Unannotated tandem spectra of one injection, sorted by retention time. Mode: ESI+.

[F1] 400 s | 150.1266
peak_mz | RelativeIntensity
--- | ---
106.062 | 7.1
120.080 | 24.9
134.096 | 59.1
135.103 | 100.0
136.107 | 9.8
150.125 | 9.7

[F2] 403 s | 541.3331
peak_mz | RelativeIntensity
--- | ---
157.099 | 14.0
179.089 | 15.0
229.145 | 13.5
233.127 | 16.3
260.156 | 13.0
267.113 | 13.3
277.163 | 13.0
288.117 | 17.2
323.114 | 14.8
329.199 | 13.0
368.179 | 13.0
391.231 | 13.5
478.313 | 14.0
541.337 | 100.0

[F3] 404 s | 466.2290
peak_mz | RelativeIntensity
--- | ---
95.048 | 6.0
112.048 | 3.1
247.133 | 3.1
313.119 | 3.1
337.019 | 3.1
370.232 | 8.5
371.238 | 8.4
378.215 | 9.8
379.215 | 3.5
380.217 | 5.5
430.256 | 10.7
431.256 | 9.3
464.218 | 5.7
466.232 | 100.0

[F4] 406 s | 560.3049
peak_mz | RelativeIntensity
--- | ---
155.085 | 7.4
157.102 | 7.5
169.099 | 12.2
183.113 | 9.1
211.147 | 11.5
271.167 | 16.2
289.154 | 13.2
291.135 | 28.0
293.150 | 14.6
309.114 | 100.0
310.121 | 17.3
311.120 | 6.4
327.124 | 44.9
328.129 | 8.9

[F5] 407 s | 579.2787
peak_mz | RelativeIntensity
--- | ---
246.080 | 4.2
255.109 | 4.4
301.134 | 6.6
307.093 | 4.6
309.116 | 100.0
310.116 | 18.1
311.125 | 7.8
313.124 | 5.1
315.131 | 10.0
318.128 | 4.4
327.126 | 40.1
328.127 | 12.8
329.147 | 5.6
447.088 | 4.3

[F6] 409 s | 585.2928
peak_mz | RelativeIntensity
--- | ---
132.076 | 15.2
151.074 | 12.2
158.960 | 22.6
177.133 | 11.6
184.118 | 13.8
219.132 | 13.6
227.137 | 10.8
277.143 | 11.4
278.184 | 11.8
313.109 | 12.6
315.132 | 100.0
316.138 | 26.3
454.037 | 12.4
537.073 | 11.4

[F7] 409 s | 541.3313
peak_mz | RelativeIntensity
--- | ---
187.111 | 10.1
219.067 | 12.8
246.946 | 9.9
261.111 | 11.0
270.311 | 25.0
278.194 | 11.0
301.135 | 10.3
311.107 | 9.7
377.254 | 12.8
408.073 | 11.8
472.248 | 16.0
521.143 | 11.0
539.303 | 11.4
541.333 | 100.0

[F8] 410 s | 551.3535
peak_mz | RelativeIntensity
--- | ---
156.937 | 15.4
184.072 | 11.4
249.002 | 10.9
276.957 | 10.5
279.158 | 12.5
307.066 | 11.8
329.206 | 11.1
351.094 | 10.5
363.296 | 15.1
417.225 | 10.9
453.308 | 12.7
531.222 | 10.5
549.342 | 19.8
551.354 | 100.0

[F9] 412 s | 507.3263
peak_mz | RelativeIntensity
--- | ---
135.120 | 13.8
172.114 | 11.2
177.161 | 11.2
181.103 | 11.8
194.937 | 10.5
248.099 | 11.0
262.922 | 11.4
365.139 | 12.4
367.319 | 17.4
373.234 | 11.2
391.252 | 10.7
407.322 | 12.2
505.250 | 16.8
507.332 | 100.0

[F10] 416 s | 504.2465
peak_mz | RelativeIntensity
--- | ---
189.163 | 18.5
222.942 | 15.1
275.198 | 13.9
291.056 | 13.9
332.297 | 14.8
389.124 | 15.7
444.224 | 16.4
446.259 | 15.4
447.243 | 15.1
463.277 | 15.4
465.314 | 15.7
484.277 | 21.9
488.173 | 15.4
504.248 | 100.0

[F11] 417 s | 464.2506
peak_mz | RelativeIntensity
--- | ---
157.106 | 20.7
169.041 | 19.0
192.065 | 20.3
207.176 | 23.9
220.938 | 18.7
229.067 | 18.7
262.914 | 19.0
294.316 | 27.2
341.241 | 18.7
345.138 | 19.0
394.418 | 27.2
428.278 | 100.0
440.718 | 19.3
464.254 | 49.2

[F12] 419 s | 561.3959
peak_mz | RelativeIntensity
--- | ---
135.002 | 14.7
242.085 | 14.5
282.072 | 18.4
317.181 | 13.0
359.215 | 13.3
365.306 | 14.0
388.991 | 14.5
419.199 | 14.0
466.298 | 18.4
467.302 | 13.3
502.264 | 48.8
503.279 | 25.4
504.271 | 21.0
561.395 | 100.0

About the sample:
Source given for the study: Scleractinia
Acquired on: maXis
Preparation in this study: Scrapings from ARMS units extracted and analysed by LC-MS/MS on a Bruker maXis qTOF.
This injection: method: maXis qTOF LC-MS; setting: coral reef with pH gradient, Papua New Guinea; material: ARMS unit scrapings
Title: Papua New Guinea pH gradient ARMS
MassIVE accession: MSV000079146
